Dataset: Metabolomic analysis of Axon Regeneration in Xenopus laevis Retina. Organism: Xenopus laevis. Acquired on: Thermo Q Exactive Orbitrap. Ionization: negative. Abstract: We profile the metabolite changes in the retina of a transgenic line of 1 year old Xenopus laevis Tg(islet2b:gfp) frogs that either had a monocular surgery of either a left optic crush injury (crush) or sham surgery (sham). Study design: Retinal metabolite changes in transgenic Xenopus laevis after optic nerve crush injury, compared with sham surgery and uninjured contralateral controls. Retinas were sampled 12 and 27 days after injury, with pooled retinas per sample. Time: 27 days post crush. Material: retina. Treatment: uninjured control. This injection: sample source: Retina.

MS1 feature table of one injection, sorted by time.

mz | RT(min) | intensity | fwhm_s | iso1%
107.9846 | 3.36 | 9.6e3 | 10 | -
210.8234 | 3.36 | 9.2e3 | 5 | -
204.9436 | 3.36 | 8.8e3 | 4 | -
159.8778 | 3.36 | 8.7e3 | 5 | -
224.8266 | 3.36 | 8.5e3 | 4 | -
203.8440 | 3.36 | 8.3e3 | 4 | -
423.2072 | 3.36 | 7.8e3 | 4 | -
195.8157 | 3.36 | 7.4e3 | 12 | -
213.8024 | 3.36 | 7.3e3 | 5 | -
216.8767 | 3.36 | 6.5e3 | 6 | -
238.0929 | 3.36 | 6.3e3 | 12 | -
215.8682 | 3.36 | 6.3e3 | 6 | -
484.2642 | 3.36 | 6.2e3 | 40 | -
178.9036 | 3.36 | 6.2e3 | 6 | -
256.8220 | 3.36 | 6.0e3 | 5 | -
302.0285 | 3.36 | 6.0e3 | 5 | -
335.9986 | 3.36 | 6.0e3 | 6 | -
211.8054 | 3.36 | 5.5e3 | 4 | -
172.1097 | 3.36 | 5.3e3 | 12 | -
228.7985 | 3.36 | 5.3e3 | 5 | -
311.9557 | 3.36 | 5.2e3 | 12 | -
245.9472 | 3.36 | 5.2e3 | 13 | -
174.8641 | 3.36 | 5.2e3 | 5 | -
245.7523 | 3.36 | 5.1e3 | 5 | -
211.8305 | 3.36 | 4.9e3 | 4 | -
192.0508 | 3.36 | 4.7e3 | 7 | -
789.3695 | 3.36 | 4.4e3 | 8 | -
309.0667 | 3.36 | 4.1e3 | 8 | -
395.1759 | 3.36 | 3.9e3 | 21 | -
87.7129 | 3.36 | 3.9e3 | 13 | -
87.7125 | 3.36 | 3.6e3 | 4 | -
119.9927 | 3.36 | 3.5e3 | 10 | -
506.7075 | 3.36 | 3.5e3 | 6 | -
109.9817 | 3.36 | 3.4e3 | 9 | -
125.8719 | 3.36 | 3.3e3 | 8 | -
135.0748 | 3.36 | 3.2e3 | 14 | -
110.9326 | 3.36 | 2.6e3 | 17 | -
261.1439 | 3.36 | 2.4e3 | 13 | -
223.7932 | 3.36 | 2.3e3 | 6 | -
247.7896 | 3.36 | 2.3e3 | 16 | -
131.0352 | 3.41 | 3.7e3 | 9 | -
159.8686 | 3.43 | 5.0e4 | 7 | -
142.8957 | 3.43 | 1.8e4 | 13 | -
172.0841 | 3.43 | 1.5e4 | 6 | -
217.8652 | 3.43 | 3.2e3 | 9 | -
156.8725 | 3.43 | 2.8e3 | 7 | -
345.9826 | 3.43 | 2.4e3 | 50 | -
128.9586 | 3.45 | 4.9e4 | 6 | -
441.6814 | 3.45 | 4.6e4 | 4 | -
248.9605 | 3.45 | 4.3e4 | 5 | -
173.0844 | 3.45 | 3.5e4 | 7 | -
172.8671 | 3.45 | 2.9e4 | 5 | -
189.9310 | 3.45 | 2.8e4 | 5 | -
443.6785 | 3.45 | 2.7e4 | 4 | -
191.8546 | 3.45 | 2.5e4 | 4 | -
139.0010 | 3.45 | 2.4e4 | 3 | -
316.9480 | 3.45 | 2.2e4 | 5 | -
107.9927 | 3.45 | 2.2e4 | 9 | -
437.6875 | 3.45 | 2.2e4 | 4 | -
105.0182 | 3.45 | 2.0e4 | 4 | -
178.8797 | 3.45 | 2.0e4 | 6 | -
172.0835 | 3.45 | 2.0e4 | 21 | -
197.8122 | 3.45 | 1.9e4 | 10 | -
129.9748 | 3.45 | 1.8e4 | 5 | -
105.9592 | 3.45 | 1.8e4 | 3 | -
469.7128 | 3.45 | 1.7e4 | 4 | -
224.8032 | 3.45 | 1.7e4 | 13 | -
185.8651 | 3.45 | 1.6e4 | 4 | -
118.0135 | 3.45 | 1.6e4 | 4 | -
132.8695 | 3.45 | 1.6e4 | 22 | -
221.8521 | 3.45 | 1.5e4 | 5 | -
467.7157 | 3.45 | 1.4e4 | 4 | -
471.7098 | 3.45 | 1.4e4 | 6 | -
219.8550 | 3.45 | 1.3e4 | 6 | -
157.9668 | 3.45 | 1.3e4 | 5 | -
232.1090 | 3.45 | 1.3e4 | 6 | -
182.8961 | 3.45 | 1.2e4 | 5 | -
159.8443 | 3.45 | 1.2e4 | 5 | -
169.8733 | 3.45 | 1.2e4 | 5 | -
293.0894 | 3.45 | 1.1e4 | 5 | -
332.9223 | 3.45 | 1.0e4 | 5 | -
257.0467 | 3.45 | 9.5e3 | 12 | -
192.9284 | 3.45 | 8.9e3 | 5 | -
136.9088 | 3.45 | 8.7e3 | 5 | -
188.9326 | 3.45 | 7.7e3 | 10 | -
104.9527 | 3.45 | 7.5e3 | 12 | -
384.1608 | 3.45 | 7.5e3 | 4 | -
150.9407 | 3.45 | 7.5e3 | 6 | -
171.8702 | 3.45 | 7.2e3 | 5 | -
224.8266 | 3.45 | 6.2e3 | 5 | -
465.7190 | 3.45 | 6.2e3 | 4 | -
408.1792 | 3.45 | 5.9e3 | 5 | -
181.8992 | 3.45 | 5.9e3 | 5 | -
258.9160 | 3.45 | 5.8e3 | 5 | -
238.8581 | 3.45 | 5.8e3 | 6 | -
180.8129 | 3.45 | 5.8e3 | 7 | -
158.9777 | 3.45 | 5.7e3 | 5 | -
87.7148 | 3.45 | 5.4e3 | 6 | -
126.8799 | 3.45 | 5.3e3 | 5 | -
473.7070 | 3.45 | 5.2e3 | 4 | -
